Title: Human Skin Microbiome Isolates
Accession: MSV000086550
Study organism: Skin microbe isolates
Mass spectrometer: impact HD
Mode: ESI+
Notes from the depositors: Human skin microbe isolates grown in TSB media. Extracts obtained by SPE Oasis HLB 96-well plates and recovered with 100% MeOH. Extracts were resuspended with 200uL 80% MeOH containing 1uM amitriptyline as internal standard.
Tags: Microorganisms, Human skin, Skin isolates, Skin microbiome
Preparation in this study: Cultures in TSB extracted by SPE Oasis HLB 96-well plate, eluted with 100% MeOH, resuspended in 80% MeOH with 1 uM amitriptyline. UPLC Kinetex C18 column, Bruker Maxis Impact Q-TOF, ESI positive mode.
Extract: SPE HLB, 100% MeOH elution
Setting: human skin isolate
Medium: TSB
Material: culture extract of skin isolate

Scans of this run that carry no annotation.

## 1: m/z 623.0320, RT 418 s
269.9243 5
287.9361 4
289.9320 8
290.9152 6
291.9268 4
309.9409 4
311.9362 4
329.9486 5
331.9438 13
333.9396 4
349.9547 4
351.9508 11
353.9465 6
373.9565 4
391.9673 4
393.9632 25
395.9591 4
413.9707 17
415.9666 14
455.9828 20
457.9771 6
475.9883 23
477.9848 39
478.9821 4
540.0039 100
541.0059 9
558.0153 34
623.0321 85

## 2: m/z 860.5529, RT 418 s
802.4720 2
803.4789 3
804.4821 4
805.4731 1
857.1858 4
858.2213 2
858.5369 59
860.5541 100

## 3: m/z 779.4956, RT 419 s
355.0630 2
441.2863 2
523.4667 1
703.4006 1
721.4227 3
723.4347 2
724.4426 3
777.4789 81
779.4949 100

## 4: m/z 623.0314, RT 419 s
125.9659 4
269.9237 6
287.9353 3
289.9311 8
290.9154 5
291.9261 5
329.9479 4
331.9438 13
333.9391 4
351.9508 8
353.9473 6
373.9561 4
393.9637 27
395.9592 5
413.9698 14
415.9659 15
455.9826 21
457.9785 7
475.9895 25
477.9854 39
478.9818 4
540.0042 100
541.0067 8
558.0144 35
623.0310 80

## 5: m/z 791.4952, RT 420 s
171.0417 1
661.3568 1
735.4287 5
736.4343 2
737.4415 1
791.4952 100

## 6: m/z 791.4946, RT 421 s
661.3576 1
679.3660 1
735.4299 5
736.4348 2
737.4430 1
791.4948 100

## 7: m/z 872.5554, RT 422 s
194.9801 1
283.0031 1
299.2465 1
416.1614 1
573.2142 1
791.4805 1
816.4867 3
817.5117 2
818.5027 1
872.5546 100

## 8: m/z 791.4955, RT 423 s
661.3591 1
735.4309 5
736.4350 2
737.4412 1
791.4951 100

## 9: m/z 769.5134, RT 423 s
181.0301 13
241.0712 11
259.0815 12
269.0678 37
271.0812 8
287.0792 45
288.0812 7
289.0940 13
305.0908 20
315.0754 62
315.1461 12
316.0795 12
317.0896 18
333.0879 100
334.0905 19
343.1443 24
344.1473 11
351.0984 52
352.1034 12
361.0829 23
361.1582 11
371.1419 31
379.0942 50
380.0988 15
389.1524 59
390.1549 15
407.1615 14
417.2201 16
418.2236 8
435.1589 22
445.2170 65
446.2190 19
463.2294 17
491.2956 8
519.2933 15
767.4815 7

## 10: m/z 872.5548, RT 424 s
101.0426 1
284.8088 2
299.2455 2
435.1590 2
445.2155 2
565.3054 2
791.4967 2
816.5003 3
818.5207 1
872.5551 100

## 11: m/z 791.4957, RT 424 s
661.3552 1
735.4302 6
736.4352 2
737.4401 1
791.4951 100

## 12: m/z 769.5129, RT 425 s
181.0295 10
241.0710 14
259.0829 12
269.0675 59
270.0680 9
271.0843 11
287.0801 33
289.0966 16
305.0911 17
315.0749 67
315.1461 13
316.0808 11
317.0866 12
333.0876 100
334.0899 16
335.0978 9
343.1437 37
344.1461 10
351.0975 47
352.1022 11
361.0841 22
361.1533 22
371.1412 33
379.0941 48
380.0963 10
389.1516 58
390.1581 19
407.1630 15
417.2215 25
418.2256 10
435.1583 25
445.2175 59
446.2218 18
463.2274 14
519.2935 18
767.4767 9

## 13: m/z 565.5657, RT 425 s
95.0594 1
281.2813 15
282.2664 100
283.2699 24
284.2813 6
299.2931 14
300.2960 4
309.3160 17
310.3001 91
311.3018 24
311.3723 1
312.3087 5
327.3273 16
328.3299 4
565.5629 4

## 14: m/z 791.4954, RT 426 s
661.3594 1
735.4313 6
736.4346 2
737.4417 1
791.4952 100

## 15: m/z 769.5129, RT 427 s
198.9542 9
227.0536 9
241.0707 33
242.0765 8
259.0824 8
269.0680 100
270.0704 20
287.0793 34
289.0947 10
305.0915 14
315.0747 29
315.1474 23
317.0863 8
325.1339 10
333.0868 57
334.0912 10
343.1457 59
344.1466 18
351.0991 24
361.0834 12
361.1552 15
371.1413 45
372.1458 10
379.0937 35
380.0946 9
389.1516 42
389.2239 12
417.2213 55
418.2249 18
435.1588 13
445.2184 52
446.2209 16
463.2253 8
491.2971 17
519.2921 21
767.4859 14

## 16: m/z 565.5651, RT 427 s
190.8827 1
281.2808 18
282.2668 100
283.2681 24
284.2750 5
299.2941 21
300.2959 8
309.3159 17
310.2994 96
311.3038 25
312.3076 5
327.3262 17
328.3291 5
565.5662 5

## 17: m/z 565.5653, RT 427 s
281.2820 15
282.2662 96
283.2687 22
284.2771 3
285.2863 1
299.2938 18
300.2994 6
309.3149 18
310.2997 100
311.3027 23
312.3073 1
327.3268 16
328.3294 4
563.3817 1
565.5623 3

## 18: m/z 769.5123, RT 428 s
198.9534 9
213.0733 5
227.0533 6
241.0697 25
269.0676 100
270.0701 15
271.0815 8
287.0788 23
305.0881 7
315.0751 18
315.1477 21
325.1338 7
333.0861 22
343.1451 62
344.1492 13
351.0957 11
353.1342 6
361.1564 22
371.1418 23
372.1465 10
379.0958 15
389.1512 20
389.2230 9
390.1570 5
417.2213 45
418.2233 20
435.1560 7
445.2169 38
446.2218 8
463.2268 5
491.2969 25
492.3073 7
519.2941 19
520.2938 11
766.5178 6
767.4846 17

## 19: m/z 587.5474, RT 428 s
310.3040 1
413.9753 1
437.1891 2
558.0188 8
585.4328 3
587.5472 100

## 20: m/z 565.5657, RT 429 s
281.2820 19
282.2665 100
283.2699 20
284.2722 3
299.2935 17
300.2969 4
309.3161 15
310.3002 97
311.3030 23
312.3074 3
327.3264 18
328.3333 3
565.5631 5

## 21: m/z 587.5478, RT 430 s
271.9552 1
437.1864 1
558.0096 4
585.4343 1
586.0453 2
587.5469 100

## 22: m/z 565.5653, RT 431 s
109.0717 1
281.2824 18
282.2668 96
283.2696 21
284.2773 3
299.2944 20
300.2973 4
309.3156 15
310.2998 100
311.3032 21
312.3070 3
327.3267 17
328.3281 4
329.3348 1
565.5625 4

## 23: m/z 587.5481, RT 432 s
284.8025 1
419.1177 1
455.9868 1
475.1776 2
531.2406 2
558.0165 4
585.4343 1
585.4727 1
587.5491 100

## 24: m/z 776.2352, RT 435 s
73.0137 4
147.0408 3
149.0210 5
167.0329 8
223.0469 28
224.0485 7
225.0250 15
226.0244 3
266.9883 7
281.0381 12
284.9965 27
285.9963 9
286.9976 4
297.0695 8
299.0501 44
300.0525 11
301.0513 7
341.0086 14
355.0605 100
356.0610 38
357.0571 20
358.0590 5
359.0196 42
360.0209 10
361.0192 11
371.0926 32
372.0923 13
373.0765 9
415.0305 5
429.0824 23
430.0832 9
431.0832 7
432.0864 3
445.1131 8
446.1183 5
504.1008 3

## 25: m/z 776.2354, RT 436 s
73.0142 5
149.0207 10
167.0341 11
223.0464 28
224.0465 5
225.0273 14
239.0797 3
266.9845 5
268.9694 3
281.0371 12
282.0412 3
284.9976 25
285.9981 7
286.9920 4
297.0697 9
298.0703 3
299.0500 47
300.0505 14
301.0481 6
341.0084 9
355.0610 100
356.0612 35
357.0565 23
358.0587 7
359.0204 34
360.0196 12
361.0183 8
371.0942 27
372.0917 9
373.0860 7
415.0311 5
429.0808 20
430.0834 9
431.0822 7
445.1140 8
447.1057 3

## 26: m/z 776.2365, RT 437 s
73.0131 7
149.0211 8
167.0339 14
223.0471 36
224.0481 6
225.0267 16
239.0795 5
266.9858 5
268.9622 4
281.0373 12
284.9975 37
285.9989 7
297.0703 10
299.0499 51
300.0490 15
301.0474 9
303.0073 4
341.0084 10
342.0121 5
355.0609 100
356.0608 33
357.0576 24
358.0583 6
359.0195 45
360.0216 12
361.0162 12
371.0916 28
372.0962 11
373.0717 5
415.0305 7
429.0828 20
430.0833 7
431.0807 9
445.1140 5
446.1150 7
503.1016 6

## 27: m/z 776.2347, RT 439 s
91.0278 5
149.0200 6
167.0331 7
223.0474 29
224.0504 8
225.0376 8
239.0816 6
266.9849 5
281.0352 9
282.0373 6
284.9974 22
285.9961 5
297.0696 8
299.0490 49
300.0499 15
301.0465 10
341.0086 11
355.0604 100
356.0627 36
357.0608 15
358.0650 6
359.0204 48
360.0214 11
361.0151 5
371.0930 29
372.0930 16
373.0823 15
415.0306 5
429.0845 24
430.0811 13
445.1216 8
446.1198 4
663.4637 4

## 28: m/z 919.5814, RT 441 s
753.4988 1
863.5206 2
864.5274 2
919.5806 100

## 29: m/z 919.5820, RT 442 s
355.0622 1
753.4711 1
753.5009 1
863.5190 4
864.5184 2
919.5807 100

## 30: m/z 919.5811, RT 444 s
279.1404 1
863.5076 2
864.5172 1
919.5823 100

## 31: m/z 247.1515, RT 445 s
83.0276 3
98.0306 5
107.0320 9
108.0355 2
120.0540 9
124.0601 100
125.0579 3
148.0638 26
154.0507 11
165.0917 7
172.0892 2

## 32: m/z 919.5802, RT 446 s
753.4692 1
863.5160 3
864.5244 2
916.2065 1
919.5826 100

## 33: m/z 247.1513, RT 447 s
83.0298 4
98.0305 6
103.0267 5
107.0314 8
120.0545 14
124.0609 100
125.0616 4
126.0620 3
148.0627 31
149.0627 4
154.0518 8
165.0914 8

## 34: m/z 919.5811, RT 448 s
753.4887 2
863.5123 4
916.2110 2
919.5792 100

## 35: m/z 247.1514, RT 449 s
70.0306 3
98.0298 5
107.0323 9
120.0540 11
124.0603 100
125.0639 4
148.0634 28
149.0672 2
154.0501 7
165.0920 4
172.0911 2
189.0920 6

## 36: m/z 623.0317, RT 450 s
125.9661 4
269.9237 5
287.9350 5
289.9306 9
290.9142 5
291.9262 5
329.9471 4
331.9444 13
333.9400 4
349.9543 3
351.9510 9
352.9358 4
353.9473 5
371.9613 3
373.9565 6
391.9673 3
393.9636 21
395.9586 5
413.9710 17
415.9677 16
455.9815 22
457.9794 7
475.9894 24
477.9850 40
478.9839 4
540.0039 100
541.0067 9
558.0154 31
559.0184 3
623.0319 76

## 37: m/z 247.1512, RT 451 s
83.0291 4
84.0322 2
98.0302 3
103.0284 2
107.0327 10
120.0547 10
124.0606 100
125.0641 10
148.0640 36
149.0671 3
154.0497 7
165.0922 8
189.0940 3

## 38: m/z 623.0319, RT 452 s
125.9650 4
269.9237 4
287.9344 4
289.9301 7
290.9146 4
291.9265 4
309.9412 4
311.9370 4
329.9459 4
331.9434 13
333.9384 4
351.9501 9
353.9466 5
373.9556 4
391.9679 3
393.9637 23
395.9602 3
413.9707 17
415.9666 15
455.9828 20
457.9791 6
475.9900 23
477.9845 38
478.9813 4
540.0040 100
541.0079 10
558.0155 31
623.0311 75

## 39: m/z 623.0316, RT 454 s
125.9653 4
269.9226 4
274.9182 3
287.9356 4
289.9302 7
290.9151 4
291.9263 6
311.9369 4
329.9465 4
331.9436 14
333.9376 4
351.9516 9
353.9460 4
373.9557 5
393.9638 23
395.9584 5
413.9700 14
415.9662 16
455.9818 20
457.9790 7
475.9904 23
477.9851 40
478.9818 4
540.0035 100
541.0053 8
558.0140 28
559.0178 4
623.0321 70

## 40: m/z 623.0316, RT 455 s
125.9654 3
269.9244 5
287.9346 5
289.9306 7
290.9143 5
291.9261 4
311.9368 3
329.9476 5
331.9438 12
333.9396 5
349.9544 4
351.9508 10
353.9460 4
373.9563 3
393.9641 26
395.9619 4
413.9713 16
415.9664 15
455.9822 20
457.9781 6
475.9896 25
477.9849 39
478.9826 4
540.0044 100
541.0058 9
558.0157 34
559.0180 3
623.0319 76
